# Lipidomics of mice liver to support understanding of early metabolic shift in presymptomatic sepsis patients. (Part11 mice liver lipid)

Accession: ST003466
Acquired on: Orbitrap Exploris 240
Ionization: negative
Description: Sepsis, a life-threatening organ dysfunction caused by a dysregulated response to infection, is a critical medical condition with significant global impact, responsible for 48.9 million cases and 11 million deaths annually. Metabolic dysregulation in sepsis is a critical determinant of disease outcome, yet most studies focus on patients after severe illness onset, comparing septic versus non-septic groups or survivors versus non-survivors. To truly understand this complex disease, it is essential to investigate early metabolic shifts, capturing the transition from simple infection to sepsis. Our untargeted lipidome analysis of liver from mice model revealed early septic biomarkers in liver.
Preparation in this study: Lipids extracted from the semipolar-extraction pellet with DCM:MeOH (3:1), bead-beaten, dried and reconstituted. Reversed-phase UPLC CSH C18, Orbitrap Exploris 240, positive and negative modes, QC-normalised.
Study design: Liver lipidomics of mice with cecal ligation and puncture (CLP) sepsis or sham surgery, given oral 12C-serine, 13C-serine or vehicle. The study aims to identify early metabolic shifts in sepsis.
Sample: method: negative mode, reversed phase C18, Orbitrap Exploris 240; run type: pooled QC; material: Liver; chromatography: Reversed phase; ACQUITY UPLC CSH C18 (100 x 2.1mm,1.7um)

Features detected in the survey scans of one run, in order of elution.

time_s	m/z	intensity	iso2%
123	663.995	6.2e5	-
123	807.065	2.0e5	-
123	697.047	1.6e5	-
124	506.325	2.2e5	-
125	639.051	1.6e5	-
125	534.804	1.5e5	-
126	711.071	2.7e5	39
127	577.084	1.3e6	25
127	341.049	2.9e5	-
127	596.009	2.7e5	49
127	299.002	3.2e5	-
127	889.369	2.3e5	-
127	606.038	2.2e5	35
127	326.830	1.8e5	-
128	671.099	2.2e5	40
128	497.093	1.6e5	51
129	495.221	4.4e5	-
129	300.026	2.6e5	-
129	523.060	2.6e5	-
129	505.052	1.6e5	-
129	299.026	1.1e6	-
129	417.244	9.6e5	6
129	320.886	9.5e5	-
129	666.536	7.7e5	-
129	311.169	5.1e5	-
129	447.064	4.9e5	23
129	336.859	4.7e5	-
129	421.226	4.6e5	-
129	325.184	4.4e5	-
129	373.045	3.4e5	20
129	310.857	2.4e5	-
129	474.192	2.4e5	-
129	339.200	2.4e5	-
129	297.153	2.4e5	-
129	288.936	2.0e5	-
129	277.184	1.7e5	-
129	731.507	1.6e5	-
129	291.200	1.6e5	-
129	429.266	1.6e5	-
129	619.095	1.5e5	-
129	468.817	1.4e5	-
130	224.027	5.1e5	-
130	225.025	3.8e5	-
130	323.884	2.9e5	-
130	431.032	2.1e5	29
130	513.226	1.9e5	-
130	357.014	1.9e5	-
130	621.093	1.4e5	-
131	454.134	6.1e5	59
131	464.163	3.4e5	-
132	493.242	5.5e5	-
132	517.241	2.7e5	-
132	489.246	2.2e5	-
132	346.018	1.5e5	-
132	557.059	8.9e5	67
132	303.233	6.6e5	-
132	221.025	6.0e5	-
132	680.057	5.6e5	42
132	584.078	5.3e5	39
132	465.207	3.2e5	-
132	561.055	1.5e5	-
133	655.976	7.7e5	57
133	655.062	6.5e5	35
133	666.005	5.1e5	36
133	609.057	2.3e5	-
134	591.118	1.2e6	25
134	623.089	5.4e5	30
134	670.029	5.1e5	69
134	299.002	3.3e5	-
134	711.071	2.8e5	38
134	645.948	2.4e5	-
134	647.945	2.2e5	47
134	646.949	1.6e5	-
134	785.092	3.0e5	-
134	228.960	1.6e5	-
135	256.955	1.0e6	-
135	805.993	7.7e5	79
135	816.022	3.4e5	50
135	734.096	2.9e5	54
135	660.000	1.9e5	102
135	707.076	1.7e5	97
136	210.950	1.0e6	-
136	797.962	2.6e5	42
136	681.096	2.6e5	33
136	795.964	2.3e5	-
136	759.073	1.6e5	65
136	760.995	1.5e5	89
136	236.759	1.5e5	-
136	653.082	1.1e6	30
136	683.058	9.3e5	38
136	232.764	5.3e5	-
136	341.049	3.1e5	-
136	672.008	2.3e5	79
136	682.033	2.1e5	-
137	447.064	5.9e5	-
137	234.761	3.8e5	-
137	627.118	1.5e5	-
139	696.943	9.4e5	-
140	533.117	1.3e6	27
140	591.137	1.1e6	-
140	552.013	1.1e6	-
140	553.010	1.1e6	-
140	709.969	9.3e5	-
140	589.976	9.3e5	-
140	552.087	7.5e5	-
140	593.096	4.6e5	-
140	255.770	1.2e6	-
140	627.067	1.2e6	35
140	418.071	1.1e6	-
140	699.941	8.6e5	-
140	708.970	7.8e5	-
140	564.038	7.6e5	-
140	645.073	6.5e5	-
140	711.968	6.4e5	-
140	257.768	5.9e5	-
140	690.999	5.5e5	-
140	621.092	4.7e5	-
141	371.066	1.3e6	-
141	203.074	1.2e6	-
141	706.971	1.1e6	-
141	227.496	7.7e5	-
141	698.943	5.6e5	-
141	253.773	5.5e5	-
141	230.766	5.0e5	-
142	201.071	9.1e5	-
142	707.971	8.8e5	-
142	594.014	4.6e5	-
142	551.147	4.4e5	-
142	607.007	3.5e5	-
142	608.037	8.4e5	-
142	710.969	5.6e5	-
143	521.083	4.9e5	-
143	567.087	4.9e5	-
144	785.092	6.0e5	-
144	445.084	5.9e5	-
144	720.102	4.0e5	-
144	1022.155	3.7e5	61
144	787.066	1.5e6	43
144	373.045	7.1e5	-
144	857.325	4.1e5	-
144	807.991	2.6e5	-
145	642.015	9.1e5	56
145	631.986	5.3e5	93
145	652.047	4.6e5	31
145	637.142	4.2e5	-
146	670.028	1.3e6	58
146	680.057	8.2e5	43
146	660.000	3.6e5	101
146	635.980	1.7e5	-
147	607.062	1.7e5	-
150	547.092	7.2e5	-
152	711.071	4.0e5	39
152	234.761	3.8e5	-
152	681.096	1.9e5	31
154	221.025	4.8e5	-
155	625.984	2.2e5	65
155	615.955	1.5e5	89
156	579.062	1.8e5	44
157	547.092	3.9e5	-
160	671.099	2.3e5	49
160	465.304	3.9e5	-
166	757.074	1.6e5	52
166	547.092	2.6e5	-
167	670.028	6.7e5	67
167	659.999	2.0e5	106
168	210.950	1.1e6	-
168	680.057	4.1e5	44
168	204.974	1.7e5	-
168	256.955	1.1e6	-
168	493.242	4.4e5	-
168	299.002	3.5e5	-
169	341.049	3.6e5	-
169	228.960	2.0e5	-
170	219.845	1.9e5	-
172	747.045	1.2e6	-
172	737.016	9.2e5	-
172	793.110	5.6e5	-
172	769.129	4.5e5	-
172	771.992	2.1e5	-
173	699.124	7.4e5	-
173	697.127	6.9e5	-
173	777.103	6.9e5	-
173	846.980	4.3e5	-
173	253.773	3.5e5	-
173	1276.223	1.5e6	24
173	1309.203	1.3e6	-
173	201.071	6.4e5	-
173	749.044	5.4e5	-
173	751.043	3.5e5	-
173	1271.229	2.2e5	-
174	433.102	9.1e5	-
174	680.158	6.0e5	-
174	794.030	4.9e5	-
174	752.043	4.6e5	-
174	861.006	4.3e5	-
174	508.122	3.3e5	-
175	735.019	1.2e6	-
175	203.074	1.2e6	-
175	317.072	1.2e6	-
175	635.151	1.1e6	32
